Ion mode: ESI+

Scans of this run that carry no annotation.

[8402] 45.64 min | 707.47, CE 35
595.46: 100
613.53: 4

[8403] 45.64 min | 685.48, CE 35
268.60: 11
292.32: 18
304.74: 12
317.39: 100
319.45: 14
368.52: 31
373.43: 13
375.82: 31
522.25: 18
572.43: 43
573.22: 21
573.86: 26
578.74: 11
582.72: 10
587.51: 55
591.61: 44
598.23: 43
625.26: 18
657.26: 62
664.77: 17
667.16: 39
667.79: 18

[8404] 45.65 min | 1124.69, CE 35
994.57: 5
995.59: 7
1038.68: 5
1065.66: 63
1066.60: 100
1105.66: 14
1106.63: 25

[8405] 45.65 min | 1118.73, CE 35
477.41: 6
654.51: 19
697.68: 13
749.71: 20
768.49: 10
796.52: 11
799.46: 15
813.53: 7
833.43: 6
858.47: 13
912.26: 14
946.76: 13
962.62: 25
985.68: 10
988.46: 6
991.47: 4
993.40: 16
1008.61: 100
1047.30: 19
1091.79: 95
1101.29: 20

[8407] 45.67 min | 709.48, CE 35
596.65: 20
597.51: 100

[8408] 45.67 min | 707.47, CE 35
595.39: 100
689.55: 5

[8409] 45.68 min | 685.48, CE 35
236.11: 28
313.41: 10
317.31: 15
329.31: 32
383.91: 10
429.49: 23
509.43: 44
569.42: 27
573.37: 26
574.07: 29
585.71: 24
587.62: 100
596.36: 58
605.55: 72
643.28: 41
654.81: 35
666.56: 18
667.28: 35

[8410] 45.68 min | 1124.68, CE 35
994.65: 7
995.68: 5
1037.67: 5
1038.66: 4
1065.67: 100
1066.62: 90
1105.69: 22
1106.65: 23

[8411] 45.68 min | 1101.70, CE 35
485.32: 14
486.35: 6
607.35: 9
632.29: 4
647.21: 33
665.33: 100
891.41: 6
892.38: 6
970.55: 6
1043.38: 14
1083.59: 29

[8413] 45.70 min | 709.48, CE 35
596.75: 16
597.49: 100

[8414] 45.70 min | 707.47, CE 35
595.55: 100
613.40: 5

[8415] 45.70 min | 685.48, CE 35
236.83: 16
242.80: 17
252.25: 13
321.97: 24
353.27: 33
415.55: 19
425.59: 26
426.23: 27
429.22: 34
451.28: 17
463.35: 10
476.37: 22
486.98: 23
526.32: 17
537.01: 32
541.31: 23
573.51: 100
587.32: 15
622.20: 9
627.56: 60
629.59: 18
667.39: 36

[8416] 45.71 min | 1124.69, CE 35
994.63: 7
995.63: 7
1065.68: 83
1066.66: 100
1105.65: 17
1106.64: 26

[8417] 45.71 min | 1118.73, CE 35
491.54: 21
513.44: 9
654.06: 21
669.38: 29
768.41: 9
782.18: 9
836.04: 13
876.25: 18
891.40: 14
948.80: 19
962.52: 17
977.60: 8
993.63: 6
1005.26: 15
1007.44: 37
1008.66: 100
1027.76: 7
1059.46: 6
1075.46: 6
1091.73: 69
1101.42: 21
1119.06: 21

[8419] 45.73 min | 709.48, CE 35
597.47: 100

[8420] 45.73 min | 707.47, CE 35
595.45: 100
613.51: 5

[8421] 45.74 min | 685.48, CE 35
250.36: 24
263.27: 38
274.05: 36
395.11: 11
473.32: 40
485.42: 30
515.69: 15
529.24: 15
543.56: 34
573.21: 95
573.87: 40
587.64: 100
596.43: 26
605.76: 18
625.33: 51
627.76: 18
635.38: 40
642.45: 39
653.38: 31
666.61: 15
667.35: 34
668.02: 50

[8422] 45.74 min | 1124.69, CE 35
994.60: 9
995.69: 8
1038.73: 4
1065.69: 100
1066.65: 100
1095.62: 4
1096.75: 4
1105.68: 22
1106.64: 26

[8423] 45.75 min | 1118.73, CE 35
363.26: 20
369.81: 12
512.06: 12
612.28: 8
652.37: 29
750.73: 75
862.02: 13
918.79: 13
945.84: 9
962.68: 56
964.64: 18
984.68: 12
1008.74: 100
1023.53: 31
1026.73: 7
1074.11: 36
1076.06: 7
1091.72: 92

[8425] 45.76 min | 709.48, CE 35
596.69: 19
597.51: 100

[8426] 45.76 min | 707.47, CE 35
595.45: 100
613.48: 5

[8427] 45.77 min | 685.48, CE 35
217.38: 7
227.16: 24
283.10: 23
291.29: 6
330.42: 33
367.11: 5
409.26: 53
425.53: 30
473.12: 14
490.32: 24
521.45: 15
564.80: 7
572.50: 15
573.51: 29
587.73: 68
601.85: 19
605.38: 100
626.34: 10
627.52: 26
657.44: 31

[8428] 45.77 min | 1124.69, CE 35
994.66: 5
995.63: 7
1038.63: 4
1065.79: 73
1066.68: 100
1105.79: 16
1106.69: 24

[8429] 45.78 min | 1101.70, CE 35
339.25: 5
485.25: 21
486.27: 11
607.27: 10
647.32: 32
665.22: 100
834.24: 4
891.40: 5
892.50: 5
970.44: 7
988.43: 5
1043.33: 14
1083.68: 32

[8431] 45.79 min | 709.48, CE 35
596.69: 13
597.49: 100

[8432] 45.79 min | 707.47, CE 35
521.39: 7
595.46: 100
609.42: 6
613.59: 8
689.44: 6

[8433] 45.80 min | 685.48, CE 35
305.21: 15
313.31: 12
317.48: 24
355.86: 9
387.45: 19
406.95: 15
429.37: 15
486.67: 30
494.25: 9
523.42: 9
526.62: 24
527.62: 14
572.04: 18
573.48: 100
586.39: 17
587.33: 38
605.75: 56
606.35: 14
627.25: 35
630.10: 20
640.46: 15
667.37: 31

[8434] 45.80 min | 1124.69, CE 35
994.57: 7
995.72: 7
1065.67: 100
1066.65: 89
1105.67: 23
1106.65: 21

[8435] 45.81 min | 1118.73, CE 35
500.25: 40
610.41: 28
623.49: 31
736.72: 24
749.26: 25
754.22: 40
765.56: 37
799.86: 31
877.58: 57
881.47: 22
944.65: 36
948.70: 33
962.69: 100
994.45: 51
1007.61: 49
1008.52: 90
1021.59: 25
1047.58: 37
1075.78: 34
1088.80: 42
1090.53: 31
1091.99: 76

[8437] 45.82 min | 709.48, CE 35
597.38: 100
691.33: 5
